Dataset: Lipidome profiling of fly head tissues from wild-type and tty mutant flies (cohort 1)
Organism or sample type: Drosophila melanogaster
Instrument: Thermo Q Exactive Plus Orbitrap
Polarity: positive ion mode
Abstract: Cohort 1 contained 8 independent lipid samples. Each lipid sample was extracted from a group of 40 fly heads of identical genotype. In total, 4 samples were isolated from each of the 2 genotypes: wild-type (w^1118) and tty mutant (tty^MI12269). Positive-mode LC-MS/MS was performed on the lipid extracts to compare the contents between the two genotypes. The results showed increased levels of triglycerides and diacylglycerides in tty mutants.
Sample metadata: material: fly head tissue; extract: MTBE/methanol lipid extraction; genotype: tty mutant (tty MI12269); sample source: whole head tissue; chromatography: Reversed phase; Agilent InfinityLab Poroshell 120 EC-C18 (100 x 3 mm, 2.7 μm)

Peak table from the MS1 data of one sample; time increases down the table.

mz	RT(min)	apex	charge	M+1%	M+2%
316.176	6.27	1.0e5	1	18	-
443.275	6.29	7.6e4	1	30	-
324.084	6.33	1.1e5	1	19	-
330.191	6.36	1.3e5	-	-	-
324.066	6.47	7.9e4	-	-	-
562.359	6.47	5.6e4	1	37	-
377.192	6.48	1.7e5	1	18	-
481.147	6.49	3.2e5	1	27	-
518.332	6.50	4.8e4	-	-	-
441.131	6.55	1.9e5	1	26	-
448.233	6.55	1.5e5	1	24	-
403.175	6.55	4.7e5	-	-	-
310.235	6.55	6.2e4	-	-	-
370.100	6.59	4.9e4	-	-	-
406.243	6.59	4.8e4	-	-	-
421.317	6.61	2.2e5	1	23	-
398.241	6.61	2.0e5	1	23	-
450.352	6.61	5.6e4	-	-	-
386.168	6.61	5.3e4	-	-	-
383.168	6.61	5.0e4	-	-	-
378.212	6.61	3.5e5	1	21	-
448.213	6.61	1.9e5	-	-	-
301.068	6.61	6.2e4	-	-	-
768.538	6.61	6.1e4	1	49	-
447.217	6.61	5.2e4	-	-	-
790.379	6.62	2.6e5	-	-	-
425.136	6.63	5.0e5	-	-	-
449.348	6.63	1.9e5	-	-	-
394.283	6.63	9.5e4	-	-	-
369.169	6.64	2.6e5	1	26	-
369.097	6.64	2.0e5	-	-	-
385.164	6.64	1.9e5	-	-	-
537.879	6.64	8.8e4	-	-	-
378.266	6.64	7.6e4	-	-	-
451.132	6.64	5.3e4	-	-	-
460.269	6.65	4.4e5	1	31	-
418.222	6.65	3.7e5	1	23	4
413.176	6.65	1.7e5	-	-	-
458.234	6.65	1.5e5	1	30	-
476.245	6.65	8.0e4	-	-	-
435.158	6.65	6.5e4	1	26	-
431.187	6.65	6.2e4	-	-	-
447.257	6.65	5.0e4	-	-	-
430.203	6.66	2.2e5	1	29	-
445.233	6.66	2.1e5	-	-	-
426.139	6.66	1.4e5	-	-	-
436.196	6.66	4.9e4	-	-	-
429.206	6.67	5.3e4	-	-	-
446.253	6.67	1.8e5	-	-	-
500.281	6.67	1.3e5	1	32	-
791.382	6.67	1.2e5	1	33	-
414.179	6.67	5.0e4	-	-	-
489.304	6.68	2.5e5	1	18	-
476.291	6.68	9.3e4	-	-	-
449.217	6.68	5.9e4	-	-	-
486.265	6.68	4.8e4	-	-	-
338.967	6.69	8.2e4	-	-	-
901.824	6.69	5.0e4	3	89	-
412.180	6.69	4.9e4	-	-	-
531.222	6.73	9.0e4	1	24	-
305.159	6.73	5.3e4	-	-	-
389.264	6.74	1.5e5	1	21	-
324.141	6.74	9.5e4	-	-	-
403.280	6.74	5.9e4	-	-	-
360.087	6.75	5.8e4	-	-	-
347.217	6.76	7.3e4	-	-	-
446.237	6.78	7.9e4	-	-	-
369.347	6.78	4.8e4	-	-	-
466.175	6.81	1.4e5	1	23	-
449.149	6.82	6.9e4	-	-	-
508.286	6.83	5.4e4	1	28	-
399.144	6.87	5.8e4	-	-	-
373.165	6.99	7.4e4	-	-	-
355.154	7.03	7.3e4	1	26	-
395.147	7.03	6.6e4	1	27	-
370.295	7.06	5.6e4	1	25	-
403.175	7.08	4.3e5	1	26	-
420.202	7.09	4.5e5	1	25	3
356.280	7.09	6.7e4	1	21	-
359.206	7.12	5.8e4	-	-	-
329.005	7.17	3.2e5	1	11	-
346.222	7.19	7.2e4	1	19	-
401.160	7.22	6.6e4	-	-	-
700.427	7.22	5.5e4	1	47	-
327.008	7.23	3.3e5	1	11	-
331.002	7.23	1.1e5	-	-	-
423.141	7.25	7.8e4	1	28	-
656.401	7.25	4.8e4	1	47	-
333.300	7.26	7.4e4	-	-	-
612.374	7.30	4.8e4	1	32	-
331.300	7.32	1.1e5	1	14	-
316.126	7.33	1.5e5	-	-	-
376.304	7.34	6.9e4	-	-	-
332.297	7.35	4.1e5	-	-	-
402.228	7.39	1.4e5	1	31	-
302.196	7.39	5.6e4	-	-	-
629.163	7.42	8.3e4	-	-	-
301.285	7.43	4.5e5	-	-	-
441.154	7.43	3.2e5	1	30	5
479.110	7.43	1.4e5	-	-	-
369.097	7.43	1.4e5	-	-	-
415.211	7.43	7.2e4	1	27	-
486.212	7.44	1.3e5	1	32	-
304.300	7.44	5.0e5	1	23	3
624.208	7.44	3.3e5	1	35	-
354.285	7.44	1.4e5	-	-	-
324.274	7.44	8.1e4	1	19	-
302.288	7.45	8.9e4	-	-	-
307.152	7.47	7.4e4	-	-	-
696.265	7.49	8.5e4	1	43	-
307.248	7.51	1.6e5	-	-	-
590.207	7.52	6.9e4	1	33	-
317.172	7.53	6.8e4	1	23	-
522.365	7.54	5.8e4	-	-	-
507.377	7.54	4.9e4	-	-	-
479.359	7.55	4.1e5	1	28	4
409.281	7.55	2.6e5	-	-	-
447.170	7.55	5.5e4	-	-	-
508.349	7.55	5.0e4	-	-	-
453.369	7.56	1.8e5	1	28	-
438.271	7.56	9.6e4	-	-	-
428.147	7.57	6.0e4	-	-	-
464.196	7.57	5.9e4	1	26	-
479.196	7.57	6.3e4	1	20	-
633.351	7.58	8.6e4	1	37	-
412.152	7.58	6.1e4	-	-	-
410.284	7.58	6.0e4	-	-	-
336.157	7.59	1.4e5	-	-	-
325.159	7.62	6.0e4	1	24	-
338.154	7.62	4.6e4	1	27	-
372.159	7.63	8.5e4	1	28	-
390.170	7.65	1.1e5	1	28	-
343.295	7.68	1.8e5	-	-	-
425.149	7.71	1.8e5	1	22	-
331.130	7.72	8.5e4	-	-	-
460.282	7.72	7.9e4	-	-	-
458.247	7.72	4.7e4	1	34	-
418.235	7.73	1.1e5	-	-	-
323.198	7.73	5.1e4	-	-	-
382.316	7.74	1.7e5	1	20	-
430.216	7.74	4.8e4	-	-	-
500.294	7.74	4.6e4	1	35	-
409.237	7.75	1.1e5	-	-	-
431.200	7.75	4.9e4	-	-	-
301.216	7.76	1.6e5	-	-	-
370.295	7.76	5.1e4	-	-	-
344.136	7.76	6.8e4	-	-	-
484.254	7.77	7.0e4	-	-	-
320.243	7.77	4.8e4	-	-	-
373.177	7.79	1.3e5	1	27	-
305.288	7.79	6.4e4	-	-	-
343.133	7.81	2.7e5	-	-	-
614.181	7.81	6.8e4	-	-	-
332.279	7.81	6.0e4	-	-	-
304.285	7.82	3.2e5	-	-	-
698.180	7.82	7.0e4	-	-	-
310.201	7.82	1.7e5	-	-	-
325.143	7.82	5.7e4	-	-	-
444.142	7.82	4.8e4	-	-	-
310.107	7.82	4.6e4	-	-	-
470.303	7.86	5.8e4	1	31	-
617.180	7.87	4.0e5	1	22	3
455.387	7.87	3.4e5	-	-	-
469.403	7.87	2.3e5	-	-	-
369.182	7.87	1.5e5	-	-	-
322.259	7.87	1.1e5	-	-	-
305.232	7.87	7.7e4	1	22	-
456.287	7.87	7.4e4	-	-	-
678.177	7.87	7.1e4	1	42	-
357.170	7.87	5.2e4	1	27	-
386.209	7.88	9.1e4	-	-	-
599.263	7.88	8.6e4	-	-	-
302.305	7.88	7.7e4	-	-	-
594.308	7.88	5.1e4	-	-	-
311.126	7.90	3.7e5	1	14	-
441.372	7.90	1.7e5	-	-	-
352.321	7.90	1.3e5	-	-	-
360.328	7.90	1.1e5	-	-	-
470.407	7.90	5.3e4	-	-	-
317.324	7.91	3.2e5	1	10	-
456.391	7.91	9.8e4	-	-	-
480.317	7.93	6.1e4	2	51	-
441.154	7.94	9.9e4	1	28	-
327.100	7.95	5.7e4	-	-	-
321.149	7.95	5.0e4	-	-	-
307.094	7.95	1.2e5	-	-	-
337.234	7.95	5.9e4	-	-	-
437.373	7.96	9.2e4	-	-	-
458.303	7.96	8.8e4	2	55	-
387.347	7.96	7.0e4	1	27	-
517.353	7.96	6.5e4	2	61	-
463.136	7.96	6.3e4	-	-	-
495.842	7.96	5.5e4	-	-	-
423.144	7.96	4.8e4	-	-	-
436.290	7.97	1.4e5	2	44	-
740.432	7.97	5.1e4	1	33	-
477.943	7.98	1.5e5	-	-	-
428.199	7.98	5.0e4	-	-	-
972.646	7.98	4.7e4	1	69	-
327.078	7.99	4.1e5	1	21	-
